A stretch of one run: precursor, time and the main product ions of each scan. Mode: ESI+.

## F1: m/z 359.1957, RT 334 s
195.0654	100
138.9980	77
162.0828	40
153.0145	32
343.1635	24
161.0741	24
133.0776	21
193.0496	15
196.0704	15
140.0001	8
110.9989	8
147.0591	8
105.0424	6
179.0301	6
197.0635	5
140.9947	5
180.0398	4
167.0333	4
344.1669	4
167.0688	4
109.0385	4
131.0579	4
119.0582	4
359.1955	4
177.0535	3
315.1345	3

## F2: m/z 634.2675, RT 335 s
311.2840	100
510.2815	42
634.2688	30
312.2882	22
204.0135	17
368.3426	17
511.2823	8
142.9163	7
313.2917	5
369.3474	4

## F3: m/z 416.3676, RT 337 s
311.2846	100
132.0773	85
312.2876	28
416.3660	26
114.0649	10
283.2502	10
133.0802	6
88.0449	6
150.0885	5

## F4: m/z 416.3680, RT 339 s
311.2838	100
132.0775	73
312.2874	28
416.3677	24
114.0647	10
150.0891	7
133.0796	7
283.2501	4
88.0454	3

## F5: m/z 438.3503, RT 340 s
395.1581	100
396.1616	22
438.3502	20
132.0774	14
397.1590	6
413.1715	5

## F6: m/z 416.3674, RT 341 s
311.2839	100
132.0775	73
416.3680	28
312.2862	23
114.0653	10
150.0900	9
133.0809	8
88.0447	5
313.2882	3

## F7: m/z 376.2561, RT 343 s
145.0782	100
119.0594	66
159.0951	47
117.0438	22
86.0294	17
131.0611	15
146.0819	14
376.2560	10
185.1132	7
160.0992	6
120.0639	6
157.0788	6
91.0250	4
129.0458	3
143.0631	3
171.0949	3

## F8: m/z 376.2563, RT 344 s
145.0783	100
119.0594	72
159.0953	46
117.0434	21
131.0611	14
86.0297	14
146.0820	10
376.2559	9
120.0636	8
160.0983	7
157.0789	5
91.0243	5
185.1125	4
143.0614	3
118.0474	3

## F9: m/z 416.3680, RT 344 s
311.2833	100
132.0772	84
312.2884	23
416.3665	22
114.0651	11
133.0806	9
150.0902	8
88.0450	7
313.2887	5
119.0606	3
297.2691	3

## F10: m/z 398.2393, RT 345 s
398.2387	100
396.2197	4
311.2843	3
340.3421	2
396.1597	2
283.2502	2
297.2624	1
298.2724	1
171.0376	1

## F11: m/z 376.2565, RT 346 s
145.0780	100
119.0592	86
159.0956	47
117.0438	21
86.0294	15
376.2551	14
131.0606	12
120.0602	11
245.0487	10
133.0769	10
146.0811	10
204.1592	9
301.1132	8
190.1035	6
160.0991	5
374.2933	5
187.1293	5
91.0231	4
129.0462	4
183.0961	3
185.1171	3
126.0682	3
138.9970	3

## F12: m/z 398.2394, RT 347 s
398.2375	100
283.2534	4
396.2197	3
311.2849	3
340.3559	3
197.1152	3
242.1436	2
312.2855	2
120.0563	2
131.0627	2
396.2584	2

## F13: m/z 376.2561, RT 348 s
145.0779	100
119.0597	84
159.0952	34
204.1561	16
146.0826	15
117.0436	14
133.0774	14
86.0290	12
245.0475	11
374.2946	8
187.1284	7
301.1151	7
120.0618	6
131.0611	6
376.2549	5
195.0671	4
230.1365	4
160.0993	4
173.0760	4
145.0415	4
162.0812	3
193.0483	3

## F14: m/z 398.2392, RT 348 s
398.2388	100
311.2823	14
283.2504	4
159.0959	3
171.0957	3
119.0597	2
185.1155	2
312.2896	2
131.0583	2
142.0983	2
157.0794	2

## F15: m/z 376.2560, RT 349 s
145.0782	100
119.0594	89
159.0955	44
117.0432	29
204.1581	18
133.0770	17
146.0815	15
245.0478	15
86.0298	15
131.0603	12
374.2928	12
187.1296	10
120.0627	8
160.0970	8
195.0658	6
190.1038	6
105.0421	5
301.1140	5
118.0474	5
173.0762	5
145.0427	4
376.2534	4
202.1054	4
115.0288	3
205.1576	3
243.0359	3

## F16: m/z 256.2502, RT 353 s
256.2497	100
88.0450	12
102.0626	9
116.0810	6
211.0322	4
89.0496	2
130.9790	2

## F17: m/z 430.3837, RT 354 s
311.2844	100
312.2866	30
430.3823	15
146.0936	6
313.2938	5
140.0448	4
132.0774	4

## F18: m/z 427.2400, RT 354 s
311.2849	100
427.2435	19
312.2847	11
140.0462	8
171.0435	7
167.0854	7
188.9978	5
315.1095	4
424.2578	4
146.0960	3

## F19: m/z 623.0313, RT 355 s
540.0043	100
623.0326	92
477.9857	40
558.0155	32
393.9641	25
475.9904	22
455.9832	20
413.9717	17
415.9673	14
331.9451	12
541.0080	11
351.9519	8
289.9328	7
457.9792	6
269.9244	5
287.9346	5
373.9572	4
290.9165	4
291.9284	4
395.9599	4
478.9846	4
311.9357	4

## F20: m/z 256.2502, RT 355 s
256.2503	100
88.0458	14
102.0630	7
116.0803	4
130.1012	3
74.0284	3
155.0417	3
186.1671	2
100.0476	2
183.0408	2
229.0434	2
111.0522	1
200.1815	1
95.0568	1
158.1344	1
69.0376	1
97.0372	1

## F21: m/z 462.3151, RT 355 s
462.3153	100
350.1859	10
351.1898	3
352.2009	1
381.2910	1
223.0460	1

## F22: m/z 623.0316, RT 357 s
623.0316	100
540.0037	92
477.9853	33
558.0136	31
475.9897	22
393.9639	19
455.9827	15
413.9723	13
415.9672	12
331.9449	10
541.0060	10
351.9523	8
457.9790	5
289.9315	5
353.9485	5
291.9283	4

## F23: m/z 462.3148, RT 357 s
462.3144	100
350.1859	13
351.1891	4
352.1988	1
333.1586	1
381.2878	1
238.0490	1
220.0449	1
239.0564	1

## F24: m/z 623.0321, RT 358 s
540.0036	100
623.0305	99
477.9855	37
558.0147	31
393.9642	22
475.9899	20
455.9824	18
415.9666	13
413.9712	13
331.9445	11
541.0067	11
351.9522	8
289.9320	7
457.9782	5
333.9400	4
353.9455	4
373.9570	4
395.9612	4

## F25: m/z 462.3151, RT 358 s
462.3147	100
350.1854	13
351.1879	3
352.2014	2
381.2881	1
238.0536	1
459.3446	1
333.1548	1

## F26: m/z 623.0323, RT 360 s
623.0314	100
540.0034	90
477.9854	32
558.0146	30
475.9892	18
393.9640	18
455.9829	17
413.9714	11
415.9659	11
331.9446	10
541.0071	9
351.9524	8
289.9305	6
457.9802	5
395.9591	4
373.9569	4
269.9235	4

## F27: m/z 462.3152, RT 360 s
462.3140	100
350.1847	9
351.1908	3
459.3452	2
299.0488	1
381.2896	1
333.1559	1
352.1969	1
238.0537	1
459.3106	1

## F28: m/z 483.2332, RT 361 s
142.9150	100
483.2320	86
105.0065	9
144.9118	8
116.0434	4
481.3079	4
481.2507	3

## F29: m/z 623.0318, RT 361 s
540.0036	100
623.0322	100
477.9856	39
558.0153	30
475.9898	23
393.9636	22
455.9831	19
331.9447	13
415.9677	12
413.9709	12
541.0077	9
351.9516	7
457.9793	7
289.9315	6
353.9469	6
125.9663	4
329.9482	4
478.9833	4
391.9698	4

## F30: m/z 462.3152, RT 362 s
462.3152	100
350.1850	12
459.3469	3
351.1856	2
459.3094	2
352.1934	1
460.3052	1
381.2932	1
417.2137	1
460.3548	1
145.0382	1

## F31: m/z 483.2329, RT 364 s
483.2325	100
142.9153	89
144.9119	6
160.9259	5
481.3234	4

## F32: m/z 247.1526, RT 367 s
124.0613	100
148.0624	18
120.0547	13
125.0567	7
154.0498	6
107.0305	6
83.0295	5
98.0315	5
165.0907	4

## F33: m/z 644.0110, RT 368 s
641.4053	100
642.4138	49
644.0147	14
640.3954	14
283.2537	8
642.3408	5
641.3474	5
255.2208	4
198.9528	4

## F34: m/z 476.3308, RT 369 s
476.3305	100
191.0974	6
364.1974	5
307.1015	5
251.0314	5
433.2148	3
366.2194	3

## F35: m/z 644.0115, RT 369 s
641.4099	100
642.4080	49
644.0063	9
283.2513	8
640.3983	7

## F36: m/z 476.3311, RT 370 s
476.3304	100
251.0301	7
364.2032	7
350.1852	6
473.3646	5
316.1591	5
307.1007	5
375.1907	5

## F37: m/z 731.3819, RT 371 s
731.3811	100
714.3787	5
520.2950	5
675.3204	4
715.3801	2
521.3013	2
676.3197	2
211.0622	1
194.9851	1
716.3813	1
195.0656	1
658.3162	1
677.3228	1
537.2969	1
481.2365	1
567.2576	1
644.0122	1
464.2300	1
299.0986	1
511.1935	1

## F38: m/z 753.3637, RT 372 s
753.3646	100
558.2736	1

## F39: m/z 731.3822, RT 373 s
731.3821	100
714.3796	7
520.2993	7
675.3196	4
715.3827	4
521.3024	3
211.0618	2
195.0652	2
676.3196	2
716.3847	1
658.3196	1
537.3021	1
677.3234	1
522.3015	1
464.2357	1
567.2552	1
504.2686	1

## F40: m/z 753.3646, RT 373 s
753.3643	100
558.2755	1
559.2796	1

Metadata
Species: Micrococcus sp.
Instrument: impact HD
Preparation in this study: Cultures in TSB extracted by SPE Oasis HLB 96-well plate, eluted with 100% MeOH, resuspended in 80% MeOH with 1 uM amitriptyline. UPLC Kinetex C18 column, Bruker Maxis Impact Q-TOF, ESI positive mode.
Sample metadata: extract: SPE HLB, 100% MeOH elution; medium: TSB; material: culture extract of skin isolate; setting: human skin isolate
Title: Human Skin Microbiome Isolates
Keywords: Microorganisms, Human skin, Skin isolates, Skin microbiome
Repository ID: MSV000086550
